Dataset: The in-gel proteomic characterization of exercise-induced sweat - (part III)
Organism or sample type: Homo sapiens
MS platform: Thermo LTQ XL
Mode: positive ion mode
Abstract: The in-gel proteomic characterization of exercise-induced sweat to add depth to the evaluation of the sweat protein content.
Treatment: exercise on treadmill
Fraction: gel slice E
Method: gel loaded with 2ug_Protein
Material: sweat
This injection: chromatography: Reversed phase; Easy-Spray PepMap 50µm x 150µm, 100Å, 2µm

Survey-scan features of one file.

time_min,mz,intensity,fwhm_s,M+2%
32.54,602.272,6.2e4,21,-
32.54,1112.953,3.6e4,33,-
32.54,1111.950,3.2e4,47,-
32.67,1112.200,3.9e4,54,-
32.67,1269.565,3.3e4,33,-
32.77,767.370,2.8e5,26,-
32.77,1467.593,1.7e5,18,-
32.77,1467.925,1.5e5,33,-
32.77,654.642,9.2e4,18,-
32.77,728.351,6.6e4,25,-
32.77,632.272,6.4e4,40,-
32.77,1367.876,3.7e4,40,-
32.86,1478.273,9.3e4,26,-
32.86,653.335,5.5e4,55,-
32.96,935.428,8.0e4,20,-
32.96,729.815,6.6e4,20,-
32.96,1478.606,5.9e4,26,-
32.96,522.668,3.9e4,40,-
33.08,617.606,7.2e4,22,-
33.08,446.241,4.3e4,47,-
33.20,973.450,1.7e5,35,-
33.20,772.397,1.6e5,35,-
33.20,970.606,5.3e4,40,-
33.33,670.724,1.7e5,21,-
33.33,670.925,1.6e5,21,-
33.45,1152.711,2.1e5,20,-
33.45,1152.960,1.5e5,25,-
33.45,1153.212,1.4e5,20,-
33.45,1153.460,9.3e4,20,-
33.45,1469.567,8.2e4,20,-
33.45,1152.211,6.0e4,20,-
33.45,1536.612,5.8e4,32,-
33.45,1136.517,4.9e4,40,-
33.55,739.376,2.2e5,18,-
33.55,609.804,1.7e5,18,-
33.55,496.262,1.6e5,25,-
33.55,390.187,1.6e5,25,-
33.55,880.440,1.3e5,25,-
33.55,921.485,1.1e5,25,-
33.55,666.282,9.7e4,25,-
33.55,1128.539,8.9e4,25,-
33.55,774.866,7.8e4,25,-
33.55,750.351,7.6e4,47,-
33.55,621.326,6.7e4,47,-
33.55,745.031,5.8e4,25,-
33.55,552.259,5.7e4,25,-
33.55,707.383,3.0e4,25,-
33.55,762.432,2.4e4,54,-
33.55,598.063,2.3e4,137,-
33.55,451.088,2.2e4,109,-
33.66,1120.561,2.6e5,25,18
33.66,1465.700,2.2e5,19,-
33.66,710.837,1.9e5,25,-
33.66,1178.585,1.3e5,25,-
33.66,589.294,1.1e5,25,-
33.66,850.439,1.1e5,25,-
33.66,1291.626,9.3e4,25,-
33.66,848.400,7.1e4,32,-
33.66,1421.671,6.4e4,25,-
33.66,755.341,5.6e4,18,-
33.66,665.342,5.6e4,25,-
33.66,646.819,5.1e4,25,-
33.66,371.101,2.1e4,151,-
33.75,1119.070,2.2e5,20,-
33.75,884.895,1.9e5,20,-
33.75,1118.466,1.4e5,20,-
33.75,1541.613,2.3e4,42,-
33.87,946.437,1.5e5,21,-
33.87,749.847,8.4e4,21,-
33.99,890.471,1.9e5,22,-
33.99,908.899,1.9e5,22,-
33.99,690.355,1.2e5,29,-
33.99,1644.645,8.9e4,45,-
33.99,792.264,5.7e4,22,-
33.99,589.260,3.7e4,42,-
33.99,619.271,3.4e4,85,-
33.99,512.196,2.7e4,68,-
33.99,1596.632,2.0e4,65,-
34.11,1418.562,1.4e5,45,-
34.11,1064.425,8.8e4,29,-
34.11,1237.234,6.0e4,22,-
34.11,766.853,5.7e4,44,-
34.11,445.119,1.6e4,92,-
34.23,1480.923,1.6e5,29,-
34.23,1106.449,1.5e5,23,-
34.23,1881.273,8.0e4,30,-
34.23,1488.915,6.3e4,23,-
34.23,1800.238,6.1e4,37,-
34.23,1655.198,5.7e4,38,-
34.23,1736.226,5.3e4,46,-
34.23,702.838,4.6e4,60,-
34.23,1208.545,4.1e4,30,-
34.23,1433.555,3.0e4,45,-
34.23,1209.043,2.6e4,38,-
34.23,1156.213,2.5e4,52,-
34.36,1424.560,2.6e5,45,-
34.36,1227.982,1.9e5,23,-
34.36,1068.921,1.9e5,23,-
34.36,1069.172,1.9e5,23,-
34.36,1636.975,1.4e5,23,-
34.36,1069.672,8.5e4,23,-
34.36,1423.901,8.5e4,52,-
34.36,1483.265,8.0e4,60,-
34.36,1068.671,7.6e4,23,-
34.36,1644.975,6.6e4,45,-
34.36,1645.636,5.7e4,23,-
34.36,1800.746,5.3e4,52,-
34.36,1483.596,4.6e4,39,-
34.36,1431.883,3.9e4,45,-
34.36,1433.221,3.8e4,38,-
34.36,1433.884,3.7e4,54,-
34.36,1540.613,3.2e4,57,-
34.36,1238.228,1.7e4,38,-
34.49,1443.894,1.4e5,53,-
34.49,1235.231,3.1e4,48,-
34.49,1083.515,1.9e4,55,-
34.49,871.953,1.6e4,70,-
34.49,454.154,1.6e4,55,-
34.49,357.066,1.3e4,63,-
34.62,913.895,1.7e5,24,-
34.62,1232.239,9.9e4,24,-
34.62,1693.345,8.9e4,46,-
34.62,919.959,7.5e4,32,-
34.62,1642.985,7.0e4,32,-
34.62,1232.488,6.2e4,32,-
34.62,523.032,5.4e4,48,-
34.62,545.013,5.3e4,80,-
34.62,1693.679,4.7e4,32,-
34.62,1232.741,4.1e4,32,-
34.62,778.363,1.9e4,56,-
34.74,850.384,2.8e5,24,-
34.74,980.458,2.3e5,47,-
34.74,732.848,5.9e4,32,-
34.74,597.562,1.8e4,48,-
34.74,430.087,1.6e4,40,-
34.88,754.742,1.3e5,25,-
34.88,548.767,6.0e4,25,-
34.88,356.068,1.7e4,32,-
35.02,777.857,1.3e4,32,-
35.15,1017.028,5.3e4,40,-
35.15,415.036,2.3e4,70,-
35.41,1003.080,2.9e5,24,-
35.47,1416.729,2.8e5,22,-
35.47,483.232,2.6e5,22,-
35.47,1452.700,2.6e5,22,-
35.47,523.280,2.5e5,16,-
35.47,1422.386,2.4e5,16,-
35.47,1421.720,2.4e5,22,-
35.47,1431.219,2.4e5,32,-
35.47,904.443,2.4e5,22,-
35.47,407.228,2.3e5,28,-
35.47,582.291,2.3e5,16,-
35.47,419.228,2.3e5,16,-
35.47,1416.393,2.2e5,11,-
35.47,970.871,2.2e5,11,-
35.47,1436.197,2.1e5,16,-
35.47,1417.062,2.1e5,16,-
35.47,487.286,1.8e5,22,-
35.47,352.184,1.8e5,16,-
35.47,417.212,1.8e5,16,-
35.47,598.285,1.8e5,22,-
35.47,854.442,1.7e5,22,-
35.47,440.217,1.7e5,22,-
35.47,970.471,1.6e5,28,-
35.47,1439.197,1.6e5,16,-
35.47,1423.723,1.4e5,16,-
35.47,699.334,1.4e5,28,-
35.47,954.481,1.4e5,22,-
35.47,352.435,1.3e5,16,-
35.47,1441.696,1.3e5,16,-
35.47,1455.168,1.3e5,16,-
35.47,522.254,1.3e5,22,-
35.47,947.814,1.2e5,16,-
35.47,359.192,1.1e5,16,-
35.47,520.312,1.1e5,24,-
35.47,1176.600,1.1e5,22,-
35.47,926.498,1.1e5,35,-
35.47,1263.631,1.0e5,16,-
35.47,743.828,9.7e4,28,-
35.47,1429.376,9.6e4,22,-
35.47,497.201,9.4e4,19,-
35.47,580.276,8.7e4,22,-
35.47,957.797,8.3e4,22,-
35.47,1447.184,8.1e4,22,-
35.47,1431.044,7.4e4,19,-
35.47,1435.189,6.6e4,22,-
35.47,548.306,6.4e4,28,-
35.47,1044.501,5.5e4,58,-
35.54,705.324,2.6e5,35,-
35.54,718.351,2.0e5,35,-
35.54,650.349,1.7e5,16,-
35.54,570.817,1.6e5,22,-
35.54,642.312,1.5e5,30,-
35.54,491.285,1.5e5,22,-
35.54,482.898,1.4e5,50,-
35.54,694.837,1.3e5,22,-
35.54,738.349,1.3e5,58,-
35.54,952.140,1.3e5,16,-
35.54,1424.387,1.2e5,22,-
35.54,472.756,1.2e5,22,-
35.54,725.848,9.9e4,28,-
35.54,1140.628,9.5e4,22,-
35.54,592.274,7.3e4,22,-
35.54,750.800,7.2e4,22,-
35.54,899.447,7.0e4,43,-
35.54,478.569,6.8e4,31,-
35.54,938.457,6.5e4,31,-
35.60,717.377,1.8e5,28,-
35.60,754.332,1.7e5,35,-
35.60,729.829,1.2e5,31,-
35.60,711.368,1.0e5,37,-
35.60,746.327,1.0e5,35,-
35.60,965.126,8.4e4,24,-
35.60,705.291,8.4e4,35,-
35.60,954.813,7.9e4,28,-
35.60,748.324,6.5e4,35,-
35.60,1267.652,6.4e4,50,-
35.60,764.821,6.1e4,35,-
35.60,359.028,4.6e4,281,-
35.68,727.833,1.5e5,66,-
35.68,1136.027,1.4e5,17,-
35.68,854.944,5.6e4,22,-
35.68,938.525,5.3e4,44,-
35.77,1415.221,2.8e5,19,-
35.77,742.819,1.9e5,43,-
35.77,1423.215,1.8e5,19,-
35.77,1421.564,1.7e5,19,-
35.77,1062.420,1.5e5,19,-
35.77,865.433,1.4e5,50,-
35.77,805.924,1.1e5,19,-
35.77,658.238,1.0e5,39,-
35.77,1003.280,9.2e4,31,-
35.77,735.842,8.6e4,89,-
35.77,632.292,5.9e4,24,-
35.88,746.902,2.5e5,28,-
35.88,735.336,2.2e5,74,-
35.88,793.942,6.9e4,28,-
35.88,698.792,3.6e4,71,-
35.99,371.100,2.4e4,97,-
36.12,915.965,6.4e4,74,-
36.12,734.353,3.6e4,39,-
36.25,751.305,2.0e4,46,-
36.37,954.982,2.8e5,39,-
36.37,1006.489,1.3e5,31,-
36.37,801.909,1.2e5,37,-
36.37,763.172,8.2e4,31,-
36.37,762.971,8.1e4,31,-
36.37,1067.539,6.9e4,57,-
36.37,350.135,2.3e4,39,-
36.51,1333.930,1.9e5,23,-
36.51,936.393,1.9e5,23,-
36.51,1117.537,1.8e5,23,-
36.51,624.598,1.6e5,23,-
36.51,1001.200,1.6e5,23,-
36.51,605.302,1.3e5,23,-
36.51,1001.451,1.2e5,36,-
36.51,696.326,9.7e4,46,-
36.51,994.508,9.2e4,31,-
36.51,453.146,4.8e4,30,-
36.51,367.142,2.5e4,75,-
36.64,718.867,2.3e5,30,-
36.64,1042.507,1.7e5,37,-
36.64,689.386,1.3e5,30,-
36.64,1692.670,9.1e4,30,-
36.64,1269.503,7.6e4,30,-
36.64,733.332,3.2e4,60,-
36.76,767.724,2.8e5,28,-
36.76,1193.533,1.9e5,20,-
36.76,977.494,4.8e4,59,-
36.76,763.707,2.0e4,52,-
36.87,833.404,1.7e5,29,-
36.87,697.047,1.4e5,21,-
36.87,731.596,1.1e5,21,-
36.87,1243.081,1.1e5,21,-
36.87,731.394,6.6e4,44,-
36.87,491.285,2.2e4,58,-
36.98,731.996,4.5e4,37,-
36.98,755.409,3.9e4,29,-
36.98,913.993,2.4e4,30,-
37.11,856.728,1.4e5,23,-
37.11,726.344,1.4e5,38,-
37.11,889.407,1.2e5,45,-
37.11,1284.087,1.0e5,23,-
37.11,881.432,7.0e4,37,-
37.11,464.249,6.9e4,45,-
37.11,653.362,6.0e4,23,-
37.11,961.447,3.8e4,37,-
37.11,730.329,1.4e4,52,-
37.24,624.598,1.5e5,31,-
37.24,843.439,1.5e5,24,-
37.24,1174.058,8.8e4,24,-
37.24,714.264,7.3e4,31,-
37.24,1434.877,6.0e4,58,-
37.24,625.600,4.9e4,60,-
37.24,937.896,1.9e4,52,-
37.37,1087.575,1.2e5,37,-
37.37,786.905,6.7e4,29,-
37.50,1222.045,7.6e4,29,-
37.50,472.757,2.3e4,58,-
37.50,503.106,1.9e4,154,-
37.61,961.860,1.8e5,44,-
37.61,961.259,1.7e5,44,-
37.61,747.683,1.5e5,21,-
37.61,1129.006,1.2e5,21,-
37.61,1222.296,7.3e4,29,-
37.61,1201.572,4.5e4,29,-
37.61,660.340,2.6e4,60,-
37.61,761.391,1.6e4,58,-
37.73,961.460,2.7e5,36,-
37.73,429.088,3.6e4,304,-
37.85,910.495,8.4e4,37,-
37.85,943.461,2.0e4,67,-
37.98,1122.019,2.8e5,30,-
37.98,762.727,2.3e5,30,-
37.98,962.060,1.6e5,37,-
37.98,1130.005,1.3e5,44,-
37.98,763.060,1.2e5,37,-
37.98,748.683,1.0e5,58,-
37.98,753.671,9.5e4,67,-
37.98,742.022,8.8e4,44,-
37.98,962.260,8.7e4,44,-
37.98,1133.511,6.7e4,44,-
37.98,915.966,6.5e4,51,-
37.98,749.010,6.0e4,36,-
37.98,1564.969,5.7e4,37,-
37.98,1141.491,3.9e4,44,-
37.98,1148.475,3.6e4,51,-
37.98,1210.591,3.1e4,51,-
37.98,1074.584,2.8e4,68,-
37.98,1439.612,2.3e4,58,-
37.98,473.259,2.0e4,44,-
38.11,944.735,1.0e5,22,-
38.11,945.069,6.2e4,22,-
38.11,777.021,5.8e4,36,-
38.23,1104.056,1.5e5,22,-
38.23,1077.521,6.2e4,29,-
38.23,736.707,2.2e4,37,-
38.35,964.662,1.8e5,37,-
38.35,729.631,1.7e5,22,-
38.35,893.202,1.5e5,22,-
38.35,965.060,1.2e5,29,-
38.35,1190.266,1.0e5,22,-
38.35,729.381,8.6e4,22,-
38.35,1203.910,6.6e4,59,-
38.35,1204.577,6.5e4,59,-
38.35,468.317,5.4e4,29,-
38.35,903.182,4.1e4,66,-
38.35,995.515,3.6e4,29,-
38.35,369.249,3.4e4,29,-
38.47,964.262,2.3e5,37,-
38.47,964.462,1.4e5,37,-
38.47,964.862,1.2e5,46,-
38.47,1016.540,1.0e5,37,-
38.47,835.188,9.6e4,37,-
38.47,686.381,8.9e4,37,-
38.47,892.952,7.1e4,37,-
38.47,1296.750,6.9e4,22,-
38.47,1086.614,5.9e4,22,-
38.47,893.703,5.3e4,46,-
38.47,1009.531,5.1e4,30,-
38.47,605.303,4.8e4,22,-
38.47,758.413,4.6e4,30,-
38.47,907.459,2.6e4,45,-
38.47,787.950,2.4e4,30,-
38.59,1041.539,2.0e5,23,-
38.59,835.438,1.7e5,30,-
38.59,1303.671,1.4e5,23,-
38.59,519.291,1.4e5,23,-
38.59,813.429,1.3e5,23,-
38.59,832.186,1.2e5,37,-
38.59,392.181,1.0e5,23,-
38.59,831.935,9.4e4,30,-
38.59,834.938,8.4e4,30,-
38.59,912.495,7.6e4,23,-
38.59,666.358,5.3e4,23,-
38.59,1118.923,4.8e4,30,-
38.59,1124.107,2.9e4,60,-
38.85,897.450,1.9e5,38,-
38.85,949.491,8.1e4,45,-
38.85,893.798,5.7e4,37,-
38.85,898.785,5.3e4,30,-
38.99,968.259,6.0e4,36,-
38.99,728.793,5.5e4,50,-
38.99,967.857,2.4e4,57,-
39.10,1129.006,2.1e5,21,-
39.10,747.684,2.1e5,38,-
39.10,969.132,1.9e5,21,-
39.10,1132.015,1.6e5,21,-
39.10,868.944,1.3e5,30,-
39.10,1136.991,1.2e5,38,-
39.10,505.297,1.1e5,30,-
39.10,753.340,1.1e5,30,-
39.10,734.685,1.1e5,30,-
39.10,669.364,9.5e4,30,-
39.10,1139.998,8.7e4,21,-
39.10,1143.000,8.3e4,21,-
39.10,1232.526,6.3e4,30,-
39.10,1634.298,5.8e4,30,-
39.10,1148.981,3.8e4,34,-
39.21,913.967,1.2e5,36,-
